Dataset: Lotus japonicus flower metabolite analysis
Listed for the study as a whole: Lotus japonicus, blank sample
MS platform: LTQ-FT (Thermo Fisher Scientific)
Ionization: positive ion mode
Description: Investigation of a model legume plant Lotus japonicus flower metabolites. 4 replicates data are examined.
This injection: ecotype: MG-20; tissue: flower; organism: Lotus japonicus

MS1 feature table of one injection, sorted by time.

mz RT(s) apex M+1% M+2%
261.131 1358 2.2e4 - -
267.236 1358 2.2e4 - -
1206.355 1359 1.3e5 57 30
617.149 1359 8.2e4 - -
911.222 1359 3.8e4 - -
262.129 1359 3.4e4 - -
640.225 1359 3.3e4 - -
1189.271 1360 1.3e5 15 -
1213.316 1360 3.6e4 - -
445.134 1362 8.7e4 - -
239.150 1363 1.1e5 - -
1206.294 1363 3.9e4 - -
433.113 1363 4.1e4 - -
1192.337 1363 3.3e4 - -
266.233 1364 1.3e5 - -
462.161 1364 6.4e4 - -
256.176 1364 5.0e4 - -
283.175 1364 2.1e4 - -
391.285 1364 1.6e4 - -
1235.334 1366 6.8e4 58 -
336.202 1366 2.0e4 - -
305.157 1367 8.3e4 - -
844.261 1367 3.4e4 - -
301.140 1367 1.9e4 - -
467.109 1367 7.4e4 - -
1081.246 1368 6.1e4 55 -
1076.291 1368 5.0e4 54 -
284.207 1369 8.4e4 - -
1298.366 1369 3.3e4 - -
1122.297 1369 4.5e4 - -
843.257 1370 8.0e4 - -
951.182 1370 7.5e4 46 -
487.085 1370 5.6e4 - -
946.228 1370 5.4e4 - -
989.331 1370 5.0e4 49 -
1127.252 1370 4.0e4 - -
929.201 1370 4.0e4 - -
303.155 1370 3.5e4 - -
287.070 1370 2.8e4 - -
663.154 1370 2.7e4 - -
266.233 1371 1.1e5 - -
542.260 1371 6.5e4 32 -
304.096 1372 5.1e4 - -
363.181 1373 2.6e4 - -
1219.336 1374 4.2e4 - -
608.386 1374 2.9e4 - -
301.140 1374 1.7e4 - -
250.210 1374 1.6e4 - -
260.113 1375 4.9e4 - -
388.254 1375 3.0e4 - -
239.150 1376 1.4e5 - -
598.175 1376 3.0e4 - -
742.229 1377 4.4e4 - -
267.236 1377 2.4e4 - -
279.155 1377 9.4e4 - -
449.108 1377 7.2e4 - -
301.203 1377 6.8e4 - -
249.206 1378 7.8e4 - -
548.293 1378 5.1e4 - -
1335.387 1378 4.7e4 64 -
271.188 1378 4.5e4 - -
1190.280 1378 4.4e4 37 -
911.724 1378 1.7e4 - -
349.184 1378 1.4e4 - -
507.212 1379 1.3e5 35 -
741.225 1379 1.1e5 - -
1211.309 1379 4.3e4 60 -
1117.379 1379 3.2e4 - -
553.248 1379 2.6e4 - -
540.245 1380 4.6e4 - -
914.498 1381 2.0e4 - -
933.269 1382 6.7e4 40 -
224.186 1382 2.5e4 - -
787.308 1382 2.1e4 - -
1087.354 1383 4.9e4 68 -
950.296 1383 2.0e4 - -
239.148 1384 1.2e5 - -
786.304 1384 3.6e4 - -
391.285 1384 1.6e4 - -
252.216 1385 9.0e4 - -
366.212 1385 9.4e4 - -
1002.405 1385 8.0e4 - -
515.174 1385 4.2e4 - -
525.124 1385 3.8e4 - -
495.114 1385 2.0e4 - -
283.175 1385 1.8e4 - -
301.141 1386 9.6e4 - -
295.268 1386 6.4e4 - -
670.272 1386 1.2e5 30 -
635.234 1386 1.0e5 34 -
1162.458 1386 2.7e4 - -
352.160 1386 2.6e4 - -
597.146 1387 4.6e4 - -
911.283 1389 4.5e4 - -
896.203 1389 3.2e4 - -
267.236 1389 1.5e4 - -
468.244 1389 7.8e4 - -
1003.331 1389 4.6e4 53 -
967.346 1389 4.5e4 - -
418.171 1389 1.9e4 - -
285.210 1392 4.9e4 - -
507.212 1392 1.3e5 36 -
1351.383 1393 5.1e4 67 -
1305.378 1393 4.9e4 - -
207.159 1393 1.4e4 - -
1117.368 1394 1.8e4 - -
464.249 1394 1.7e4 - -
284.207 1395 9.1e4 - -
587.138 1395 3.3e4 - -
1198.299 1395 2.8e4 - -
391.283 1395 2.6e4 - -
1368.414 1395 2.1e4 - -
1147.339 1395 2.1e4 - -
305.157 1396 8.9e4 - -
481.098 1396 1.3e5 - -
1129.307 1396 6.5e4 46 -
1222.321 1396 5.5e4 - -
287.055 1396 3.0e4 - -
609.182 1396 2.9e4 - -
1194.347 1396 2.6e4 - -
656.220 1396 2.0e4 - -
249.206 1397 7.6e4 - -
1175.312 1397 6.9e4 58 -
681.278 1397 4.9e4 - -
1197.295 1397 4.1e4 - -
1146.333 1397 3.7e4 - -
283.175 1397 1.9e4 - -
239.149 1398 9.0e4 - -
1192.339 1398 8.9e4 69 -
482.102 1398 3.7e4 - -
633.143 1399 1.0e5 28 -
1221.318 1399 9.6e4 - -
1243.300 1399 7.1e4 63 -
256.176 1399 3.9e4 - -
224.186 1399 2.5e4 - -
352.161 1399 1.6e4 - -
449.108 1399 3.7e4 - -
350.181 1399 3.4e4 - -
261.131 1399 3.2e4 - -
367.208 1399 2.2e4 - -
519.292 1400 3.2e4 - -
1238.289 1400 2.5e4 51 -
416.285 1401 3.0e4 - -
556.261 1401 8.6e4 - -
539.234 1401 3.4e4 - -
1166.416 1401 2.4e4 - -
641.172 1401 2.1e4 - -
249.206 1402 7.6e4 - -
566.281 1402 6.2e4 - -
521.223 1402 1.5e4 - -
266.233 1403 1.3e5 - -
549.255 1403 9.6e4 28 -
711.177 1404 2.2e4 - -
252.218 1405 1.1e5 - -
387.201 1405 2.5e4 - -
490.229 1405 2.3e4 - -
267.236 1405 1.7e4 - -
432.282 1406 3.2e4 - -
700.282 1406 4.1e4 - -
250.209 1407 4.0e4 - -
800.262 1407 3.5e4 - -
592.318 1407 2.3e4 - -
428.167 1408 7.5e4 - -
411.140 1408 3.8e4 - -
765.225 1408 3.5e4 - -
224.186 1409 2.1e4 - -
266.233 1410 1.4e5 - -
443.191 1410 4.3e4 - -
899.284 1410 2.9e4 - -
378.130 1410 1.8e4 - -
283.175 1410 1.7e4 - -
261.131 1410 1.5e4 - -
786.340 1410 3.5e4 - -
435.093 1411 1.5e5 24 -
249.206 1411 7.9e4 - -
295.267 1411 3.7e4 - -
1050.398 1411 2.5e4 - -
350.145 1411 1.6e4 - -
621.180 1412 4.0e4 - -
1214.415 1412 3.5e4 62 -
453.210 1414 3.5e4 - -
302.160 1414 2.5e4 - -
542.208 1415 6.1e4 - -
207.159 1415 1.4e4 - -
277.139 1416 2.4e4 - -
302.160 1416 2.2e4 - -
262.128 1418 9.7e4 - -
287.070 1419 7.7e4 - -
524.307 1419 3.4e4 - -
435.259 1419 2.9e4 - -
309.052 1419 2.4e4 - -
426.233 1419 2.2e4 - -
328.233 1419 1.2e5 - -
285.211 1419 6.2e4 - -
689.183 1420 1.4e5 36 -
266.233 1420 1.4e5 17 -
304.096 1420 1.1e5 - -
849.244 1420 6.7e4 35 -
492.244 1420 6.4e4 - -
399.161 1421 5.1e4 - -
